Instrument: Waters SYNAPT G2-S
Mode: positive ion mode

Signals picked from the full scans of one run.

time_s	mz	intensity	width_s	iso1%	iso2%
18	181.072	3.9e2	23	-	-
22	263.903	1.7e2	16	-	-
34	144.992	2.0e3	20	-	-
34	201.887	1.1e3	12	-	-
46	332.094	1.1e3	24	-	-
51	170.080	2.4e3	17	-	-
51	148.061	2.2e3	20	-	-
51	200.128	2.2e3	25	-	-
51	189.123	2.0e3	13	-	-
51	114.091	1.8e3	13	-	-
51	159.076	1.8e3	17	-	-
51	217.154	1.7e3	29	-	-
51	286.091	1.2e3	20	-	-
51	209.092	1.2e3	17	-	-
51	146.027	1.1e3	13	-	-
54	226.068	2.4e3	12	-	-
59	226.118	2.0e3	15	-	-
59	404.997	1.7e3	25	-	-
59	173.961	1.3e3	20	-	-
59	173.056	1.1e3	25	-	-
59	299.932	9.4e2	16	-	-
59	261.987	8.7e2	25	-	-
59	145.966	5.8e2	16	-	-
59	270.094	3.7e2	40	-	-
62	297.107	2.0e3	20	-	-
62	418.131	1.3e3	20	-	-
62	311.072	1.2e3	20	-	-
62	242.077	5.0e2	15	-	-
66	273.975	2.1e3	15	-	-
66	224.066	1.6e3	20	-	-
66	197.005	1.3e3	20	-	-
66	154.062	1.3e3	25	-	-
66	224.053	9.6e2	20	-	-
66	111.008	9.2e2	23	-	-
66	362.083	8.1e2	15	-	-
66	168.981	7.4e2	15	-	-
66	308.084	6.8e2	16	-	-
71	143.034	2.4e3	25	-	-
71	268.969	2.4e3	16	-	-
71	213.036	2.3e3	13	-	-
71	349.139	2.2e3	20	-	-
71	230.081	1.8e3	20	-	-
71	222.074	1.6e3	20	-	-
71	350.123	1.3e3	16	-	-
71	240.085	1.3e3	20	-	-
71	332.113	1.1e3	16	-	-
71	202.085	6.0e2	20	-	-
71	313.084	5.5e2	16	-	-
71	144.080	4.7e2	16	-	-
71	176.042	4.5e2	28	-	-
71	226.106	4.3e2	21	-	-
71	115.966	3.6e2	33	-	-
74	185.067	1.7e3	12	-	-
74	198.074	1.7e3	16	-	-
74	168.029	1.5e3	16	-	-
74	281.074	1.5e3	16	-	-
74	119.016	1.4e3	25	-	-
74	311.035	1.1e3	23	-	-
74	405.104	1.0e3	16	-	-
74	149.021	9.2e2	25	-	-
74	331.128	8.7e2	16	-	-
74	354.128	8.2e2	20	-	-
79	136.931	2.2e3	53	-	-
79	325.054	2.1e3	20	-	-
79	244.154	2.0e3	12	-	-
79	353.084	2.0e3	21	-	-
79	181.097	2.0e3	21	-	-
79	159.149	1.2e3	13	-	-
79	193.930	5.2e2	44	-	-
79	153.911	4.2e2	28	-	-
82	185.042	1.4e3	16	-	-
82	156.138	1.3e3	16	-	-
82	185.092	1.2e3	20	-	-
82	345.024	4.4e2	28	-	-
87	104.071	2.4e3	20	-	-
87	189.043	2.3e3	15	-	-
87	108.045	2.0e3	15	-	-
87	143.082	1.9e3	12	-	-
87	190.017	1.8e3	15	-	-
87	195.076	1.5e3	28	-	-
87	237.019	1.3e3	15	-	-
87	222.037	1.1e3	15	-	-
87	182.045	5.3e2	28	-	-
87	143.002	5.3e2	35	-	-
87	115.070	4.5e2	15	-	-
87	268.079	4.3e2	23	-	-
87	151.050	3.3e2	20	-	-
90	190.046	1.9e3	16	-	-
90	186.056	1.7e3	16	-	-
90	166.122	1.4e3	12	-	-
90	252.108	1.1e3	20	-	-
90	243.072	6.5e2	15	-	-
90	144.992	6.4e2	12	-	-
90	203.034	5.7e2	16	-	-
90	190.933	5.3e2	25	-	-
90	365.104	3.8e2	23	-	-
94	157.076	2.4e3	23	-	-
94	167.032	2.1e3	15	-	-
94	365.045	1.8e3	12	-	-
94	112.076	1.8e3	23	-	-
94	113.964	1.3e3	44	-	-
94	255.096	1.3e3	12	-	-
94	201.021	5.6e2	20	-	-
94	159.957	5.6e2	36	-	-
94	182.996	5.1e2	20	-	-
94	436.184	4.3e2	16	-	-
94	126.971	4.3e2	28	-	-
94	139.989	4.1e2	25	-	-
94	136.049	4.1e2	16	-	-
94	311.124	3.7e2	15	-	-
99	158.060	2.2e3	35	-	-
99	322.038	2.2e3	16	-	-
99	143.034	2.0e3	20	-	-
99	341.048	1.8e3	12	-	-
99	195.912	1.4e3	33	-	-
99	169.060	1.1e3	51	-	-
99	300.051	9.5e2	16	-	-
99	413.264	8.5e2	40	-	-
99	212.103	7.6e2	20	-	-
99	161.072	6.1e2	16	-	-
102	273.059	1.4e3	23	-	-
107	197.043	1.6e3	32	-	-
110	253.068	2.3e3	37	-	-
110	140.070	2.1e3	32	-	-
110	319.068	2.1e3	28	-	-
110	174.056	1.6e3	24	-	-
110	233.091	1.5e3	21	-	-
110	229.068	1.5e3	29	-	-
110	237.086	1.5e3	28	-	-
115	218.081	2.4e3	37	-	-
115	222.112	2.2e3	32	-	-
115	162.022	1.7e3	42	-	-
115	273.115	1.7e3	29	-	-
115	205.048	1.6e3	42	-	-
115	182.117	1.6e3	20	-	-
115	293.112	1.6e3	16	-	-
115	241.118	1.5e3	25	-	-
119	100.076	2.1e3	25	-	-
119	290.139	2.0e3	36	-	-
119	110.071	1.8e3	24	-	-
119	413.104	1.8e3	21	-	-
119	122.026	1.7e3	44	-	-
119	215.139	1.5e3	37	-	-
122	341.122	2.2e3	29	-	-
122	161.060	2.0e3	41	-	-
122	169.049	1.8e3	41	-	-
122	187.108	1.7e3	29	-	-
127	469.202	2.3e3	66	-	-
127	261.124	2.2e3	42	-	-
127	133.065	2.0e3	44	-	-
127	243.120	1.9e3	16	-	-
127	252.123	1.8e3	21	-	-
127	234.113	1.7e3	29	-	-
127	246.112	1.5e3	22	-	-
131	181.086	2.1e3	44	-	-
131	164.037	1.4e3	29	-	-
136	355.100	2.4e3	34	-	-
136	383.095	2.1e3	37	-	-
136	161.096	2.0e3	29	-	-
136	343.137	1.9e3	25	-	-
136	151.112	1.9e3	32	-	-
136	137.096	1.7e3	57	-	-
136	247.096	1.3e3	37	-	-
136	369.116	1.1e3	53	-	-
136	273.076	1.1e3	37	-	-
139	183.064	2.1e3	37	-	-
139	209.153	1.8e3	37	-	-
139	139.075	1.4e3	42	-	-
139	147.117	1.3e3	77	-	-
139	308.149	1.2e3	41	-	-
144	353.157	1.7e3	37	-	-
148	385.110	2.4e3	29	-	-
148	262.107	2.2e3	49	-	-
148	467.188	2.0e3	34	-	-
148	153.091	1.1e3	32	-	-
148	237.111	1.1e3	62	-	-
148	161.132	1.1e3	72	-	-
151	339.105	2.1e3	20	-	-
151	328.117	2.1e3	34	-	-
151	183.101	1.8e3	66	-	-
151	253.104	1.6e3	32	-	-
151	286.109	1.5e3	29	-	-
151	443.151	1.4e3	25	-	-
151	179.106	1.4e3	29	-	-
151	177.091	1.4e3	32	-	-
156	277.106	1.1e3	52	-	-
156	283.151	1.0e3	32	-	-
156	141.018	9.8e2	49	-	-
156	323.145	8.3e2	37	-	-
156	314.139	6.9e2	33	-	-
160	253.141	2.3e3	17	-	-
164	193.122	1.8e3	29	-	-
164	453.172	1.2e3	45	-	-
164	339.176	1.0e3	20	-	-
164	227.091	8.4e2	49	-	-
168	207.138	2.3e3	25	-	-
168	173.096	1.8e3	49	-	-
168	163.111	1.5e3	32	-	-
168	201.164	1.4e3	41	-	-
168	455.187	1.2e3	32	-	-
